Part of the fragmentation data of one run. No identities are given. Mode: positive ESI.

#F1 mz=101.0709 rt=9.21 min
100.092 ... 22
100.510 ... 33
101.071 ... 100

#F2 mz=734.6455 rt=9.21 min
107.967 ... 39
142.052 ... 40
160.043 ... 39
164.919 ... 41
222.920 ... 47
226.953 ... 34
232.967 ... 33
269.243 ... 38
283.266 ... 81
284.276 ... 39
286.277 ... 36
297.275 ... 32
311.291 ... 47
316.952 ... 33
321.007 ... 32
343.252 ... 49
362.258 ... 54
362.921 ... 34
380.244 ... 49
400.891 ... 38
414.785 ... 49
470.756 ... 33
486.687 ... 38
495.710 ... 33
527.122 ... 59
528.136 ... 35
550.665 ... 33
576.416 ... 37
583.136 ... 39
599.061 ... 49
620.577 ... 40
663.482 ... 55
664.547 ... 35
688.757 ... 38
733.009 ... 41
734.653 ... 100

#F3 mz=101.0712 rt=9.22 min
101.070 ... 100

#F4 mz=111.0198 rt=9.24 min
98.010 ... 59
100.947 ... 14
106.014 ... 100

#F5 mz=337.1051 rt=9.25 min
87.043 ... 30
155.100 ... 18
169.999 ... 23
171.012 ... 16
182.983 ... 18
191.906 ... 21
200.958 ... 21
208.909 ... 13
209.116 ... 28
251.122 ... 21
251.907 ... 18
259.184 ... 3
283.154 ... 27
285.809 ... 24
319.065 ... 19
319.282 ... 19
321.327 ... 20
334.906 ... 18
335.324 ... 22
337.105 ... 100

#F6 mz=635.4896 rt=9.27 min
76.076 ... 56
101.099 ... 54
115.112 ... 67
117.091 ... 41
160.144 ... 52
170.965 ... 60
173.156 ... 100
174.156 ... 47
200.147 ... 46
208.117 ... 47
228.180 ... 40
231.192 ... 44
233.172 ... 75
243.174 ... 48
251.198 ... 56
270.225 ... 44
271.233 ... 41
272.193 ... 58
295.092 ... 40
297.196 ... 42
318.873 ... 52
320.807 ... 43
327.759 ... 47
328.263 ... 44
389.726 ... 51
482.358 ... 45
486.797 ... 42
498.396 ... 44
544.734 ... 66
556.451 ... 40
576.507 ... 51
601.487 ... 45
627.464 ... 48
628.506 ... 54
633.511 ... 69
635.490 ... 86

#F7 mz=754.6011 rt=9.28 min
167.034 ... 30
169.026 ... 36
171.135 ... 42
172.144 ... 35
173.129 ... 35
173.153 ... 30
176.134 ... 29
182.113 ... 34
199.168 ... 100
199.204 ... 31
200.176 ... 28
213.183 ... 30
227.088 ... 34
252.194 ... 28
280.887 ... 28
308.819 ... 31
311.296 ... 30
321.253 ... 28
337.096 ... 29
352.816 ... 30
353.791 ... 30
371.243 ... 29
433.805 ... 29
470.687 ... 30
483.299 ... 34
505.328 ... 28
519.066 ... 28
584.174 ... 37
586.771 ... 28
619.919 ... 35
669.435 ... 29
723.536 ... 36
738.585 ... 28
748.038 ... 29
751.015 ... 32
754.597 ... 86

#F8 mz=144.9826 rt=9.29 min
77.942 ... 39
103.954 ... 48
105.949 ... 33
121.967 ... 78
131.959 ... 41
144.981 ... 100

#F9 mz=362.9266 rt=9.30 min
90.973 ... 35
117.088 ... 30
157.140 ... 28
158.965 ... 100
163.077 ... 29
164.085 ... 44
170.962 ... 29
179.887 ... 22
180.929 ... 39
226.956 ... 59
228.951 ... 29
254.206 ... 11
295.096 ... 26
319.285 ... 29
347.052 ... 33
347.282 ... 37
347.319 ... 8
356.099 ... 23

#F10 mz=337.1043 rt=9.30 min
90.974 ... 36
111.076 ... 47
128.037 ... 5
133.084 ... 28
135.008 ... 49
142.121 ... 41
149.048 ... 5
163.902 ... 48
176.000 ... 18
185.801 ... 15
190.897 ... 12
218.919 ... 31
271.122 ... 39
283.127 ... 35
295.188 ... 15
318.270 ... 26
319.310 ... 45
321.317 ... 36
335.128 ... 23
335.179 ... 25
337.102 ... 100

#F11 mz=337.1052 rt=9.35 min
109.100 ... 35
111.113 ... 39
135.114 ... 35
179.975 ... 41
184.892 ... 28
190.897 ... 30
209.798 ... 5
269.174 ... 34
313.078 ... 19
318.299 ... 35
319.278 ... 21
335.172 ... 9
337.106 ... 100

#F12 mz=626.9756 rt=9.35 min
99.082 ... 42
99.112 ... 34
101.099 ... 41
115.075 ... 40
115.110 ... 38
116.120 ... 41
132.988 ... 34
137.109 ... 40
146.111 ... 34
168.095 ... 40
173.153 ... 83
214.154 ... 45
226.954 ... 42
231.198 ... 34
233.173 ... 38
249.204 ... 35
254.143 ... 37
262.250 ... 36
265.195 ... 42
270.214 ... 58
281.244 ... 34
290.246 ... 36
290.717 ... 44
298.745 ... 38
309.861 ... 35
329.269 ... 34
339.253 ... 35
365.292 ... 35
369.797 ... 40
391.868 ... 36
393.018 ... 35
421.383 ... 55
488.786 ... 35
554.451 ... 38
608.563 ... 100
623.503 ... 34

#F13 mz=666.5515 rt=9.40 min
90.975 ... 16
106.949 ... 15
117.092 ... 22
133.104 ... 19
140.072 ... 18
171.137 ... 68
175.065 ... 17
199.170 ... 100
209.122 ... 19
216.090 ... 19
249.220 ... 15
258.932 ... 17
283.252 ... 16
322.251 ... 17
326.878 ... 16
332.818 ... 16
333.195 ... 17
339.308 ... 15
342.770 ... 16
366.288 ... 19
388.362 ... 16
389.256 ... 17
406.772 ... 17
416.918 ... 21
452.709 ... 16
455.798 ... 20
509.365 ... 17
602.528 ... 22
606.407 ... 15
624.496 ... 18
640.444 ... 17
663.406 ... 18
663.542 ... 19
664.499 ... 26
664.571 ... 17
666.546 ... 70

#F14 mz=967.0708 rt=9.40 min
191.205 ... 33
217.178 ... 32
226.948 ... 35
239.879 ... 34
255.199 ... 45
288.120 ... 35
293.210 ... 34
335.292 ... 38
410.755 ... 43
418.694 ... 35
420.775 ... 38
437.378 ... 32
451.957 ... 47
456.664 ... 36
496.814 ... 33
502.176 ... 34
547.759 ... 38
565.955 ... 35
594.793 ... 33
597.433 ... 33
602.505 ... 43
655.452 ... 39
675.503 ... 42
678.436 ... 41
731.429 ... 33
789.992 ... 39
790.065 ... 41
800.655 ... 36
876.633 ... 40
896.836 ... 50
920.723 ... 36
922.028 ... 100
924.001 ... 35
929.296 ... 40
962.697 ... 37
964.635 ... 34

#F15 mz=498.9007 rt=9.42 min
123.034 ... 42
132.983 ... 41
158.965 ... 94
175.133 ... 23
177.096 ... 30
184.886 ... 74
190.903 ... 43
208.915 ... 42
224.883 ... 28
226.952 ... 100
228.905 ... 22
238.833 ... 34
250.254 ... 57
251.258 ... 39
268.060 ... 42
268.897 ... 33
270.314 ... 44
278.281 ... 47
283.181 ... 42
283.261 ... 44
284.809 ... 30
289.109 ... 41
332.828 ... 32
343.134 ... 42
352.809 ... 30
353.022 ... 19
386.761 ... 27
404.746 ... 41
428.826 ... 35
434.766 ... 25
458.761 ... 51
460.210 ... 28
478.454 ... 48
479.749 ... 22
480.276 ... 34
495.848 ... 26

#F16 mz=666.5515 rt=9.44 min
89.059 ... 45
90.973 ... 33
107.965 ... 39
127.112 ... 38
141.163 ... 51
171.142 ... 60
199.169 ... 80
200.173 ... 45
226.951 ... 46
227.199 ... 38
228.997 ... 34
232.901 ... 37
244.171 ... 41
279.224 ... 39
283.174 ... 46
283.265 ... 57
290.869 ... 57
300.826 ... 46
302.819 ... 39
309.822 ... 35
366.139 ... 40
369.357 ... 34
392.289 ... 45
411.367 ... 39
428.854 ... 43
447.084 ... 37
452.734 ... 63
454.860 ... 40
464.882 ... 34
508.701 ... 40
553.758 ... 37
617.915 ... 40
621.419 ... 48
630.436 ... 35
664.614 ... 33
666.549 ... 100

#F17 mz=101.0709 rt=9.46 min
88.523 ... 25
101.071 ... 100

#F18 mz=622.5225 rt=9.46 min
112.916 ... 24
115.109 ... 18
117.088 ... 19
158.959 ... 22
171.140 ... 74
172.146 ... 46
173.147 ... 18
193.001 ... 18
198.119 ... 17
199.170 ... 37
206.874 ... 19
214.157 ... 20
218.925 ... 37
226.954 ... 19
227.199 ... 20
231.030 ... 24
243.184 ... 24
252.877 ... 18
254.139 ... 25
270.719 ... 20
283.260 ... 28
295.089 ... 18
315.146 ... 24
316.945 ... 28
317.161 ... 27
322.055 ... 22
362.917 ... 18
420.883 ... 18
430.928 ... 22
450.719 ... 23
472.297 ... 23
488.782 ... 18
490.691 ... 23
583.377 ... 17
619.508 ... 21
622.523 ... 100

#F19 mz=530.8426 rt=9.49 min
90.977 ... 90
113.060 ... 26
158.961 ... 53
180.178 ... 28
180.921 ... 37
181.949 ... 33
184.889 ... 30
186.889 ... 24
226.951 ... 100
227.217 ... 33
242.843 ... 28
248.869 ... 22
256.971 ... 21
265.907 ... 25
311.122 ... 25
312.210 ... 29
320.961 ... 22
335.092 ... 24
346.797 ... 21
350.799 ... 33
357.864 ... 29
362.183 ... 29
362.788 ... 25
378.808 ... 22
381.199 ... 29
395.280 ... 23
403.276 ... 29
417.235 ... 46
439.271 ... 22
482.710 ... 30
487.276 ... 24
511.310 ... 38
515.467 ... 21
516.483 ... 31
520.072 ... 24
528.392 ... 40

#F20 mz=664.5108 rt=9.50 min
101.057 ... 45
115.110 ... 100
117.089 ... 61
140.067 ... 39
162.049 ... 37
173.152 ... 92
174.968 ... 35
175.137 ... 35
185.132 ... 63
214.155 ... 38
226.949 ... 59
226.975 ... 35
231.192 ... 54
233.172 ... 49
241.220 ... 35
243.169 ... 40
255.232 ... 40
269.718 ... 59
270.216 ... 42
272.198 ... 42
282.883 ... 38
286.826 ... 36
290.229 ... 45
298.751 ... 43
302.712 ... 40
327.759 ... 35
347.293 ... 42
416.817 ... 36
416.926 ... 50
479.235 ... 36
496.269 ... 36
637.775 ... 36
655.984 ... 54
656.484 ... 48
657.444 ... 41
664.517 ... 46

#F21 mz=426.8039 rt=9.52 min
90.976 ... 100
91.101 ... 23
127.154 ... 54
141.087 ... 41
165.087 ... 49
185.892 ... 52
190.900 ... 33
209.879 ... 34
210.752 ... 39
216.929 ... 28
222.863 ... 34
239.186 ... 38
240.911 ... 55
242.847 ... 42
244.836 ... 34
256.825 ... 43
261.185 ... 30
277.109 ... 25
278.892 ... 50
281.244 ... 34
284.816 ... 35
295.086 ... 11
310.922 ... 36
312.927 ... 37
319.787 ... 24
327.824 ... 48
336.786 ... 24
341.850 ... 5
345.207 ... 34
369.346 ... 30
424.990 ... 33
425.285 ... 52

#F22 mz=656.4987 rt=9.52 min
83.084 ... 36
115.115 ... 65
155.105 ... 43
158.961 ... 48
173.154 ... 85
176.156 ... 41
184.880 ... 48
190.903 ... 48
196.099 ... 40
216.922 ... 75
219.210 ... 44
221.921 ... 46
233.179 ... 60
251.091 ... 35
270.726 ... 48
301.137 ... 46
305.256 ... 36
334.812 ... 49
405.306 ... 40
407.354 ... 36
411.362 ... 100
420.787 ... 39
420.875 ... 45
422.890 ... 36
460.841 ... 40
463.362 ... 47
486.767 ... 37
495.760 ... 39
498.312 ... 62
522.646 ... 35
543.399 ... 37
546.369 ... 35
587.234 ... 39
596.462 ... 54
639.438 ... 56
656.490 ... 80

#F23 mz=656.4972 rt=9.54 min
101.099 ... 100
117.088 ... 41
123.114 ... 34
125.098 ... 32
153.087 ... 40
157.125 ... 36
173.095 ... 45
173.156 ... 51
175.132 ... 44
191.161 ... 41
200.958 ... 55
220.986 ... 35
223.068 ... 33
226.957 ... 34
231.193 ... 53
249.895 ... 42
280.256 ... 40
284.813 ... 39
286.846 ... 37
291.216 ... 35
298.737 ... 42
318.850 ... 45
330.244 ... 34
336.768 ... 51
346.790 ... 55
353.919 ... 36
361.249 ... 49
375.249 ... 36
395.367 ... 34
434.775 ... 36
454.844 ... 36
455.853 ... 60
460.760 ... 41
466.243 ... 41
511.733 ... 33
656.496 ... 39

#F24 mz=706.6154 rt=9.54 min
97.074 ... 35
107.963 ... 33
115.075 ... 27
156.102 ... 41
158.944 ... 24
158.964 ... 23
176.143 ... 36
197.147 ... 24
213.218 ... 27
216.927 ... 30
218.922 ... 28
226.943 ... 33
255.238 ... 42
263.242 ... 24
283.267 ... 100
298.854 ... 25
307.800 ... 27
326.874 ... 23
342.774 ... 29
374.883 ... 26
430.726 ... 22
430.912 ... 24
434.866 ... 34
452.836 ... 22
469.726 ... 33
499.356 ... 23
504.750 ... 44
508.661 ... 27
532.683 ... 27
538.793 ... 24
578.069 ... 27
614.714 ... 27
669.971 ... 31
688.628 ... 38
688.691 ... 24
706.619 ... 54

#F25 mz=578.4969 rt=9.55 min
101.071 ... 27
120.990 ... 22
164.914 ... 22
171.141 ... 100
173.009 ... 38
187.967 ... 22
195.167 ... 26
199.177 ... 89
200.176 ... 64
200.950 ... 22
208.904 ... 30
216.921 ... 21
227.200 ... 25
243.948 ... 32
244.865 ... 25
267.091 ... 26
284.923 ... 31
297.299 ... 23
299.194 ... 27
302.826 ... 34
307.891 ... 24
308.970 ... 38
358.252 ... 25
382.776 ... 24
386.801 ... 21
412.857 ... 25
413.007 ... 27
488.312 ... 26
501.918 ... 26
532.665 ... 28
561.500 ... 28
561.919 ... 24
576.337 ... 24
576.384 ... 27
576.514 ... 21
578.499 ... 71

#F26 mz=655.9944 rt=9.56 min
81.033 ... 57
97.103 ... 44
101.091 ... 44
102.099 ... 51
109.109 ... 64
115.112 ... 100
117.089 ... 64
135.080 ... 62
158.964 ... 58
167.104 ... 52
173.153 ... 67
175.134 ... 50
184.888 ... 46
199.201 ... 47
206.174 ... 45
216.923 ... 47
219.125 ... 50
231.196 ... 46
243.185 ... 51
250.219 ... 50
257.249 ... 44
269.723 ... 53
326.882 ... 50
357.928 ... 59
371.255 ... 46
393.042 ... 46
395.359 ... 49
396.292 ... 47
402.314 ... 55
488.783 ... 48
505.863 ... 54
540.401 ... 57
627.361 ... 53
652.113 ... 55
652.956 ... 42
653.500 ... 46

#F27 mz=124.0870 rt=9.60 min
123.065 ... 15
123.096 ... 16
123.960 ... 11
124.040 ... 17
124.057 ... 9
124.087 ... 100
124.113 ... 14

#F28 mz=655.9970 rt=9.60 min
99.082 ... 33
101.096 ... 31
115.109 ... 38
117.090 ... 35
133.086 ... 34
145.125 ... 32
173.152 ... 100
175.136 ... 62
185.132 ... 40
208.892 ... 35
216.920 ... 44
226.959 ... 44
233.153 ... 32
240.957 ... 32
241.204 ... 31
269.722 ... 33
272.208 ... 34
284.809 ... 39
289.248 ... 38
298.744 ... 37
312.797 ... 40
320.861 ... 31
323.891 ... 35
327.759 ... 31
328.256 ... 55
362.924 ... 36
392.281 ... 35
404.766 ... 36
420.788 ... 38
434.012 ... 30
493.840 ... 36
560.373 ... 32
583.343 ... 32
590.516 ... 40
649.799 ... 39
653.489 ... 59

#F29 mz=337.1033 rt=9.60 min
140.071 ... 51
159.122 ... 44
184.889 ... 74
226.959 ... 61
256.754 ... 5
269.866 ... 30
271.164 ... 34
337.104 ... 100

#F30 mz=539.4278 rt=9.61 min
90.975 ... 14
91.979 ... 15
117.090 ... 15
125.134 ... 15
128.079 ... 18
147.016 ... 16
158.964 ... 18
171.139 ... 16
190.900 ... 15
206.894 ... 16
254.869 ... 14
264.841 ... 13
265.181 ... 13
267.757 ... 15
269.112 ... 15
281.289 ... 19
282.282 ... 18
286.842 ... 14
289.921 ... 13
310.309 ... 14
311.224 ... 14
327.867 ... 14
344.760 ... 18
358.838 ... 12
358.891 ... 18
369.804 ... 14
372.857 ... 23
384.961 ... 13
385.167 ... 17
402.804 ... 22
420.885 ... 13
422.783 ... 15
509.966 ... 21
524.419 ... 12
537.579 ... 12
539.426 ... 100

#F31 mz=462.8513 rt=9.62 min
90.972 ... 31
133.084 ... 35
158.962 ... 100
178.961 ... 25
183.209 ... 26
190.924 ... 30
208.889 ... 27
209.015 ... 16
210.888 ... 34
226.954 ... 89
227.949 ... 26
228.264 ... 4
233.918 ... 25
243.938 ... 32
252.867 ... 17
262.104 ... 27
284.809 ... 32
294.933 ... 47
310.862 ... 19
326.873 ... 31
326.953 ... 25
364.809 ... 25
374.794 ... 21
374.898 ... 32
389.126 ... 28
392.832 ... 34
394.805 ... 14
440.334 ... 18
443.660 ... 10
443.811 ... 14
447.416 ... 24
449.104 ... 18
449.361 ... 24

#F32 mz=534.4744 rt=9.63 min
90.976 ... 34
133.084 ... 20
171.138 ... 100
172.139 ... 23
184.886 ... 43
199.169 ... 50
199.198 ... 25
208.895 ... 19
210.905 ... 18
213.941 ... 14
239.137 ... 16
243.953 ... 26
272.252 ... 19
281.300 ... 8
283.263 ... 34
284.805 ... 12
285.913 ... 18
287.789 ... 19
303.861 ... 15
339.022 ... 21
342.935 ... 8
353.810 ... 12
356.905 ... 18
380.174 ... 17
418.884 ... 29
420.779 ... 16
437.872 ... 15
446.710 ... 20
464.925 ... 20
466.735 ... 18
487.279 ... 17
493.407 ... 20
509.835 ... 16
517.450 ... 36
532.292 ... 12
534.471 ... 50

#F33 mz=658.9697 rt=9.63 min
99.080 ... 54
115.071 ... 44
117.089 ... 43
159.142 ... 43
173.151 ... 100
184.889 ... 39
191.898 ... 35
198.999 ... 41
214.157 ... 40
215.150 ... 46
216.930 ... 41
226.954 ... 63
233.172 ... 70
242.930 ... 60
243.184 ... 38
243.209 ... 34
267.159 ... 35
273.707 ... 34
282.809 ... 39
284.819 ... 49
292.224 ... 37
320.869 ... 34
323.258 ... 36
326.886 ... 48
345.757 ... 39
352.808 ... 57
364.308 ... 34
381.272 ... 43
412.008 ... 43
414.830 ... 57
448.741 ... 37
457.917 ... 50
505.361 ... 35
605.466 ... 34
653.138 ... 41
655.991 ... 38

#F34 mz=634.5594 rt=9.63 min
106.945 ... 28
175.149 ... 37
188.908 ... 37
199.174 ... 44
200.184 ... 36
211.940 ... 38
216.914 ... 41
226.878 ... 28
226.951 ... 30
227.201 ... 46
255.231 ... 100
257.232 ... 32
269.243 ... 36
283.260 ... 89
284.809 ... 64
290.876 ... 31
297.285 ... 30
302.915 ... 46
303.206 ... 32
313.271 ... 30
326.145 ... 36
339.293 ... 30
362.932 ... 34
367.788 ... 39
392.816 ... 34
396.030 ... 30
418.795 ... 28
427.361 ... 38
430.919 ... 28
457.314 ... 29
465.740 ... 28
501.819 ... 35
523.973 ... 32
615.541 ... 28
632.424 ... 34
634.554 ... 97

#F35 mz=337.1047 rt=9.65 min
190.905 ... 21
194.925 ... 25
200.952 ... 16
210.126 ... 34
232.952 ... 24
254.171 ... 3
268.970 ... 22
269.869 ... 16
319.296 ... 22
337.103 ... 100

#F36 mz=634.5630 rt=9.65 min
147.962 ... 34
158.974 ... 31
165.100 ... 27
172.144 ... 43
184.883 ... 26
216.935 ... 26
221.163 ... 23
226.957 ... 25
226.977 ... 28
227.203 ... 31
231.039 ... 35
241.211 ... 29
243.178 ... 26
255.229 ... 100
256.240 ... 29
269.243 ... 29
275.159 ... 25
283.262 ... 51
284.805 ... 30
309.983 ... 29
357.950 ... 23
360.754 ... 27
416.776 ... 24
420.799 ... 24
430.816 ... 26
434.351 ... 34
457.310 ... 29
464.715 ... 25
469.790 ... 23
486.319 ... 24
582.805 ... 23
631.040 ... 29
631.430 ... 24
632.444 ... 55
632.494 ... 41
634.557 ... 57

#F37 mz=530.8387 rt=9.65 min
89.061 ... 30
90.977 ... 33
95.047 ... 32
107.961 ... 27
158.963 ... 64
171.134 ... 28
184.889 ... 27
190.910 ... 41
192.949 ... 34
197.962 ... 27
199.170 ... 25
202.098 ... 41
208.889 ... 29
208.912 ... 25
209.916 ... 31
216.915 ... 30
226.953 ... 100
268.838 ... 30
270.870 ... 28
285.813 ... 35
288.744 ... 44
295.212 ... 43
296.870 ... 38
297.878 ... 27
311.262 ... 29
320.814 ... 31
345.188 ... 38
352.805 ... 28
388.248 ... 27
395.216 ... 24
460.947 ... 31
483.705 ... 25
484.738 ... 23
488.039 ... 30
489.415 ... 27
513.311 ... 24

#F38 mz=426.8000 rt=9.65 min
90.975 ... 100
132.990 ... 22
179.141 ... 36
184.889 ... 36
185.893 ... 23
186.015 ... 12
190.903 ... 28
206.917 ... 30
213.183 ... 33
219.157 ... 31
242.846 ... 29
252.880 ... 52
258.880 ... 29
309.277 ... 28
309.322 ... 4
310.827 ... 31
311.838 ... 30
312.828 ... 34
324.807 ... 19
331.126 ... 10
357.277 ... 25
378.846 ... 21
385.671 ... 4
409.346 ... 15
409.382 ... 8
424.383 ... 28

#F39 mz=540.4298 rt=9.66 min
80.955 ... 38
107.965 ... 51
118.969 ... 46
135.003 ... 51
141.125 ... 32
155.184 ... 32
158.966 ... 35
175.010 ... 40
175.115 ... 43
184.892 ... 40
195.136 ... 39
205.213 ... 46
206.877 ... 37
208.964 ... 35
211.130 ... 43
222.952 ... 32
238.246 ... 43
251.251 ... 31
260.123 ... 31
268.304 ... 32
269.869 ... 31
282.301 ... 49
285.819 ... 57
288.207 ... 30
300.319 ... 33
307.901 ... 41
316.860 ... 37
323.244 ... 57
328.815 ... 38
330.854 ... 47
336.931 ... 40
352.798 ... 32
478.995 ... 36
517.016 ... 47
522.485 ... 100
523.491 ... 50

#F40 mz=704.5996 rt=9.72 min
117.095 ... 18
143.109 ... 21
178.214 ... 18
208.915 ... 21
213.224 ... 23
214.122 ... 23
216.930 ... 23
226.188 ... 24
226.957 ... 21
255.233 ... 21
268.230 ... 19
281.246 ... 46
282.258 ... 31
282.840 ... 19
300.978 ... 19
334.059 ... 28
365.262 ... 23
367.880 ... 25
382.807 ... 23
387.266 ... 20
430.918 ... 18
433.868 ... 20
434.837 ... 23
465.380 ... 18
478.391 ... 21
502.782 ... 23
512.803 ... 29
535.126 ... 22
546.434 ... 20
572.643 ... 22
578.839 ... 19
588.747 ... 18
667.560 ... 25
702.427 ... 38
702.474 ... 22
704.604 ... 100

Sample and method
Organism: Homo sapiens
Acquired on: maXis
Material: skin swab, Foot
Clinical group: healthy
Method: C18 positive ESI, maXis Q-TOF
Time: week 9
Treatment: personal products resumed
Title: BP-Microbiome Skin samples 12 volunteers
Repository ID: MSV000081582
